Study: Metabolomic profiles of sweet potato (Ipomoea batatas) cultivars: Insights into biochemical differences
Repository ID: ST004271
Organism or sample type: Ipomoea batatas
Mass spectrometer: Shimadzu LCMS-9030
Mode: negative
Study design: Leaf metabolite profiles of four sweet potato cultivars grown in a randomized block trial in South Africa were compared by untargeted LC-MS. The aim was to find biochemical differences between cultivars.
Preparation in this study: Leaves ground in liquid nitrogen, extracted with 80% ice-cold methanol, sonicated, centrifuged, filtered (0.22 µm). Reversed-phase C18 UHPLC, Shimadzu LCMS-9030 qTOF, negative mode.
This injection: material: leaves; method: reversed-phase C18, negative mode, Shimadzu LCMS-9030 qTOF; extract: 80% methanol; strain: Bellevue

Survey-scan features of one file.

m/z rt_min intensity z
693.1658 3.64 1.7e3 -
167.0346 3.64 1.4e3 -
469.1667 3.64 1.3e3 -
940.2470 3.64 1.0e3 1
983.2684 3.64 9.2e2 -
787.1946 3.64 2.0e3 1
732.1756 3.64 1.3e3 -
349.1876 3.64 1.1e3 -
513.1054 3.64 1.0e3 -
980.2757 3.64 3.2e3 -
917.2375 3.64 2.5e3 1
950.2432 3.64 2.2e3 -
557.1377 3.64 1.9e3 -
427.1256 3.64 1.6e3 -
883.1988 3.64 1.0e3 -
987.2355 3.64 9.7e2 -
983.2320 3.64 9.7e2 -
536.1350 3.64 9.7e2 -
342.0937 3.64 9.2e2 -
927.2209 3.65 2.5e3 -
495.1154 3.65 1.1e3 -
908.2228 3.65 9.1e2 -
297.0075 3.65 9.0e2 -
462.6124 3.65 9.0e2 -
401.1451 3.65 1.5e3 -
692.6710 3.65 1.1e3 -
732.6766 3.65 1.1e3 2
819.1806 3.65 1.1e3 -
455.0976 3.65 9.6e2 -
535.1324 3.65 3.6e3 -
829.1871 3.65 1.4e3 -
380.1647 3.65 1.1e3 -
524.1254 3.65 9.9e2 -
451.1041 3.66 2.7e3 1
482.1243 3.66 2.3e3 2
483.6177 3.66 1.9e3 2
191.0179 3.66 1.4e3 -
691.1531 3.66 1.3e3 -
469.1374 3.66 1.0e3 -
463.0917 3.66 9.9e2 -
474.1282 3.66 1.3e3 -
869.3688 3.66 1.2e3 -
835.2126 3.66 1.1e3 -
950.2645 3.66 1.1e3 -
733.1780 3.66 1.3e3 -
468.1622 3.66 1.3e3 -
807.1818 3.66 1.1e3 1
601.1442 3.66 9.4e2 -
371.0987 3.67 3.7e3 -
473.1305 3.67 2.9e3 -
547.1468 3.67 2.9e3 1
239.0594 3.67 1.1e3 -
839.1871 3.67 1.1e3 -
577.1287 3.67 9.8e2 -
899.2264 3.67 1.6e3 1
379.0511 3.67 1.2e3 -
629.0852 3.67 1.1e3 -
733.1628 3.67 1.0e3 -
553.0979 3.67 1.7e3 -
535.6304 3.67 1.4e3 -
747.1786 3.67 1.2e3 -
858.2061 3.67 1.1e3 -
727.2473 3.68 1.1e3 -
943.2367 3.68 9.2e2 -
206.0819 3.68 1.4e3 -
721.2002 3.68 1.1e3 -
857.2021 3.69 2.2e3 -
365.0517 3.69 1.7e3 -
997.2494 3.69 1.5e3 -
543.0464 3.69 1.4e3 -
401.0884 3.69 9.0e2 -
307.0838 3.69 1.9e3 -
626.4344 3.69 1.5e3 -
895.2090 3.69 1.2e3 -
761.1975 3.69 1.2e3 1
996.2624 3.69 1.1e3 -
735.2148 3.69 3.2e3 1
369.0831 3.69 3.1e3 1
299.9569 3.69 1.3e3 -
625.5206 3.69 1.3e3 -
813.1978 3.69 1.1e3 -
304.0937 3.69 1.0e3 -
876.2263 3.70 2.2e3 -
626.0284 3.70 1.8e3 -
521.1315 3.70 1.4e3 -
626.8405 3.70 1.4e3 2
625.7127 3.70 1.4e3 -
407.1096 3.70 1.3e3 -
571.0775 3.70 1.1e3 -
618.1835 3.70 9.3e2 -
929.2398 3.70 2.8e3 1
625.4027 3.70 1.7e3 -
625.5861 3.70 1.3e3 -
627.7814 3.70 1.0e3 -
625.5647 3.70 9.6e2 -
626.2759 3.70 3.8e3 -
203.0926 3.70 2.9e3 -
626.4053 3.70 1.2e3 -
626.8725 3.70 1.2e3 -
991.2039 3.70 1.1e3 -
